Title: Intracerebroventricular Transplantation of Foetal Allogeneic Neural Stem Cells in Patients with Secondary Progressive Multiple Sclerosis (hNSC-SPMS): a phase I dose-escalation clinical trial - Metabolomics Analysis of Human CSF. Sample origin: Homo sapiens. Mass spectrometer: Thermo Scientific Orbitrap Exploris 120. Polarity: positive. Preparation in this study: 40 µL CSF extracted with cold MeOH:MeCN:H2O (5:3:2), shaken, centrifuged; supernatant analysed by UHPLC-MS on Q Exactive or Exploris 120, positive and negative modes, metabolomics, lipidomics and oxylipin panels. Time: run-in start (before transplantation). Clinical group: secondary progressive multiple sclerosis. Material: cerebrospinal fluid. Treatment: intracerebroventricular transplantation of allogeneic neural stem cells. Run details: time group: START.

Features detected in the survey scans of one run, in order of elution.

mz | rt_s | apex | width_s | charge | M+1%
875.559 | 174 | 7.0e4 | 8 | - | -
683.544 | 175 | 1.9e5 | 1 | 1 | 42
421.254 | 175 | 1.8e5 | 2 | - | -
239.237 | 175 | 1.7e5 | 2 | - | -
358.244 | 175 | 1.4e5 | 2 | 2 | 46
916.527 | 175 | 1.1e5 | 10 | - | -
918.541 | 175 | 6.5e4 | 8 | 1 | 42
234.132 | 175 | 1.3e5 | 2 | 2 | 23
140.068 | 176 | 2.7e5 | 2 | - | -
411.094 | 176 | 2.4e5 | 9 | - | -
651.125 | 176 | 7.9e4 | 2 | - | -
113.071 | 176 | 3.6e5 | 1 | - | -
124.087 | 176 | 3.4e5 | 1 | - | -
83.060 | 176 | 2.4e5 | 2 | - | -
785.147 | 176 | 2.4e5 | 1 | - | -
727.123 | 176 | 2.1e5 | 1 | 1 | 57
786.147 | 176 | 2.0e5 | 1 | 1 | 71
447.100 | 176 | 1.7e5 | 2 | 1 | 38
429.089 | 176 | 1.4e5 | 2 | 1 | 30
782.189 | 176 | 9.7e4 | 1 | - | -
857.186 | 176 | 6.8e4 | 2 | 1 | 76
819.608 | 176 | 5.7e4 | 11 | - | -
822.092 | 176 | 5.2e4 | 3 | - | -
403.233 | 176 | 7.0e5 | 22 | - | -
355.070 | 176 | 5.0e5 | 2 | 1 | 25
669.156 | 176 | 4.0e5 | 1 | 1 | 55
299.062 | 176 | 2.0e5 | 2 | - | -
635.130 | 176 | 2.0e5 | 2 | 1 | 43
355.282 | 176 | 1.9e5 | 2 | 1 | 17
248.059 | 176 | 1.7e5 | 2 | - | -
732.225 | 176 | 1.3e5 | 1 | 1 | 62
731.131 | 176 | 1.0e5 | 1 | - | -
781.189 | 176 | 1.0e5 | 2 | - | -
575.106 | 176 | 9.4e4 | 5 | - | -
780.192 | 176 | 9.1e4 | 1 | - | -
725.123 | 176 | 9.0e4 | 1 | 1 | 57
281.052 | 176 | 8.8e4 | 2 | - | -
730.209 | 176 | 7.7e4 | 1 | - | -
687.167 | 176 | 7.6e4 | 1 | - | -
913.198 | 176 | 7.2e4 | 4 | - | -
322.078 | 176 | 7.1e4 | 2 | - | -
373.081 | 176 | 6.9e4 | 2 | - | -
914.197 | 176 | 6.8e4 | 4 | 1 | 54
814.573 | 176 | 6.2e4 | 5 | - | -
298.082 | 176 | 6.1e4 | 2 | - | -
361.222 | 176 | 5.9e4 | 5 | - | -
598.148 | 176 | 5.9e4 | 1 | - | -
581.114 | 176 | 5.6e4 | 3 | - | -
105.954 | 176 | 4.1e5 | 2 | - | -
480.157 | 176 | 2.6e5 | 12 | 1 | 38
145.979 | 176 | 2.4e5 | 2 | - | -
582.208 | 176 | 1.6e5 | 4 | 1 | 45
783.069 | 176 | 1.3e5 | 7 | - | -
807.069 | 176 | 1.3e5 | 4 | - | -
797.589 | 176 | 8.8e4 | 4 | 1 | 49
810.091 | 176 | 6.1e4 | 2 | - | -
627.120 | 176 | 6.0e4 | 2 | - | -
630.193 | 176 | 5.7e4 | 6 | 1 | 42
472.902 | 176 | 5.5e4 | 6 | - | -
147.977 | 177 | 1.4e5 | 7 | - | -
88.076 | 177 | 6.1e4 | 7 | - | -
124.087 | 177 | 4.7e5 | 1 | - | -
113.071 | 177 | 4.5e5 | 1 | - | -
83.060 | 177 | 4.3e5 | 1 | - | -
87.092 | 177 | 1.8e5 | 2 | - | -
769.561 | 177 | 1.5e5 | 7 | - | -
796.205 | 177 | 1.0e5 | 3 | 1 | 47
829.063 | 177 | 6.4e4 | 6 | - | -
833.652 | 177 | 6.1e4 | 4 | 1 | 55
486.113 | 177 | 5.9e5 | 16 | - | -
354.337 | 177 | 3.2e5 | 3 | 1 | 24
799.162 | 177 | 2.4e5 | 4 | 1 | 61
794.207 | 177 | 1.5e5 | 3 | - | -
818.606 | 177 | 8.2e4 | 6 | - | -
599.981 | 177 | 6.4e4 | 3 | - | -
123.964 | 177 | 8.9e5 | 18 | - | -
376.319 | 177 | 6.5e5 | 3 | 1 | 24
707.170 | 177 | 3.9e5 | 8 | - | -
703.215 | 177 | 1.9e5 | 7 | - | -
771.573 | 177 | 7.8e4 | 7 | - | -
614.322 | 177 | 7.3e4 | 2 | - | -
710.169 | 177 | 6.9e4 | 1 | - | -
378.335 | 177 | 5.7e4 | 2 | - | -
216.923 | 178 | 1.1e5 | 9 | - | -
846.114 | 178 | 7.3e4 | 2 | 1 | 71
150.128 | 178 | 7.2e4 | 22 | - | -
153.139 | 178 | 5.2e4 | 11 | - | -
103.955 | 178 | 8.4e5 | 3 | - | -
795.207 | 178 | 1.3e5 | 3 | - | -
845.113 | 178 | 6.8e4 | 2 | - | -
213.142 | 178 | 6.4e4 | 22 | - | -
619.099 | 178 | 3.7e5 | 1 | 1 | 47
614.143 | 178 | 3.2e5 | 1 | 1 | 40
145.979 | 178 | 2.3e5 | 16 | - | -
840.158 | 178 | 1.3e5 | 2 | 1 | 68
584.474 | 178 | 9.4e4 | 2 | 2 | 39
597.117 | 178 | 8.2e4 | 2 | - | -
686.188 | 178 | 6.2e4 | 5 | - | -
105.954 | 178 | 4.2e5 | 2 | - | -
702.214 | 178 | 3.6e5 | 7 | - | -
687.167 | 178 | 1.6e5 | 2 | 1 | 59
775.157 | 178 | 9.2e4 | 4 | 1 | 68
227.955 | 178 | 9.2e4 | 8 | - | -
589.429 | 178 | 7.5e4 | 3 | - | -
782.061 | 179 | 2.6e5 | 9 | - | -
796.077 | 179 | 2.0e5 | 7 | - | -
770.567 | 179 | 1.6e5 | 7 | 2 | 83
784.078 | 179 | 1.4e5 | 7 | - | -
687.186 | 179 | 5.2e4 | 5 | - | -
113.071 | 179 | 5.1e5 | 1 | - | -
124.087 | 179 | 4.9e5 | 1 | - | -
83.060 | 179 | 3.1e5 | 2 | - | -
540.447 | 179 | 1.6e5 | 3 | 1 | 35
545.403 | 179 | 1.5e5 | 4 | 1 | 36
87.092 | 179 | 1.3e5 | 1 | - | -
685.187 | 179 | 9.4e4 | 4 | - | -
566.889 | 179 | 7.9e4 | 9 | - | -
271.227 | 179 | 6.7e4 | 6 | - | -
429.089 | 179 | 4.4e5 | 2 | 1 | 30
447.100 | 179 | 2.7e5 | 2 | 1 | 37
357.049 | 179 | 8.3e4 | 1 | - | -
731.131 | 180 | 8.3e4 | 2 | - | -
732.225 | 180 | 6.4e4 | 3 | 1 | 74
725.123 | 180 | 8.6e4 | 2 | - | -
297.290 | 180 | 6.7e4 | 1 | - | -
726.123 | 180 | 6.5e4 | 2 | - | -
727.121 | 180 | 6.1e4 | 2 | - | -
501.376 | 180 | 3.5e5 | 4 | 1 | 28
797.183 | 180 | 1.9e5 | 2 | 1 | 57
496.421 | 180 | 1.7e5 | 4 | 1 | 34
792.228 | 180 | 1.1e5 | 3 | - | -
793.229 | 180 | 9.1e4 | 2 | 1 | 61
819.070 | 180 | 5.4e4 | 9 | - | -
105.954 | 180 | 3.7e5 | 7 | - | -
767.578 | 180 | 7.0e4 | 8 | - | -
457.350 | 181 | 5.8e5 | 4 | 1 | 28
294.939 | 181 | 2.2e5 | 9 | - | -
452.395 | 181 | 1.3e5 | 4 | 1 | 31
135.003 | 181 | 1.2e5 | 7 | - | -
798.092 | 181 | 6.1e4 | 6 | - | -
103.956 | 181 | 7.4e5 | 3 | - | -
614.143 | 181 | 1.2e5 | 2 | - | -
597.117 | 181 | 5.7e4 | 2 | - | -
409.372 | 181 | 5.2e4 | 4 | - | -
413.324 | 181 | 7.7e5 | 2 | 1 | 20
619.099 | 181 | 2.0e5 | 2 | 1 | 50
100.112 | 181 | 6.5e4 | 22 | - | -
265.253 | 182 | 2.6e5 | 1 | - | -
408.369 | 182 | 2.2e5 | 4 | - | -
796.582 | 182 | 1.4e5 | 21 | - | -
845.113 | 182 | 1.4e5 | 4 | 1 | 58
455.335 | 182 | 1.1e5 | 1 | - | -
171.149 | 182 | 9.2e4 | 22 | - | -
247.242 | 182 | 5.6e4 | 1 | - | -
820.076 | 182 | 5.5e4 | 3 | - | -
369.298 | 182 | 5.1e5 | 2 | 1 | 20
364.342 | 182 | 1.3e5 | 2 | - | -
695.097 | 182 | 6.6e4 | 3 | 1 | 50
796.622 | 183 | 8.4e4 | 11 | 1 | 58
742.575 | 183 | 7.4e4 | 4 | - | -
847.112 | 183 | 6.8e4 | 4 | - | -
813.685 | 183 | 6.5e4 | 14 | - | -
523.098 | 183 | 5.0e5 | 1 | 1 | 39
657.112 | 183 | 4.2e5 | 2 | 1 | 52
725.099 | 183 | 2.2e5 | 2 | 1 | 38
794.605 | 183 | 1.6e5 | 18 | - | -
579.106 | 183 | 1.5e5 | 2 | 1 | 48
613.148 | 183 | 1.3e5 | 1 | - | -
618.153 | 183 | 9.6e4 | 1 | - | -
475.004 | 183 | 9.3e4 | 2 | - | -
639.101 | 183 | 9.2e4 | 2 | 1 | 55
563.075 | 183 | 9.0e4 | 2 | - | -
546.114 | 183 | 8.1e4 | 1 | - | -
811.669 | 183 | 6.8e4 | 7 | - | -
507.066 | 183 | 6.0e4 | 1 | - | -
789.619 | 183 | 5.5e4 | 5 | - | -
375.063 | 183 | 5.5e4 | 2 | - | -
114.074 | 183 | 5.5e5 | 2 | - | -
840.158 | 183 | 1.7e5 | 3 | 1 | 76
706.173 | 183 | 1.6e5 | 2 | - | -
711.128 | 183 | 2.3e5 | 2 | 1 | 51
764.160 | 183 | 1.6e5 | 2 | 1 | 64
772.586 | 183 | 9.4e4 | 16 | 1 | 56
573.147 | 183 | 6.8e4 | 2 | 1 | 49
836.610 | 183 | 5.7e4 | 16 | 1 | 47
799.162 | 184 | 4.3e5 | 3 | 1 | 63
794.207 | 184 | 3.0e5 | 3 | 1 | 65
727.144 | 184 | 7.7e4 | 3 | - | -
763.181 | 184 | 6.3e4 | 4 | 1 | 64
745.155 | 184 | 2.7e5 | 3 | 1 | 60
812.617 | 184 | 2.3e5 | 18 | - | -
783.168 | 184 | 2.1e5 | 2 | 1 | 66
778.212 | 184 | 1.1e5 | 2 | 1 | 65
728.144 | 184 | 7.0e4 | 3 | 1 | 54
762.181 | 184 | 6.2e4 | 5 | - | -
174.128 | 184 | 1.5e5 | 22 | - | -
124.087 | 184 | 5.7e5 | 1 | - | -
113.071 | 184 | 4.9e5 | 2 | - | -
83.060 | 184 | 4.7e5 | 1 | - | -
103.956 | 185 | 5.7e5 | 3 | - | -
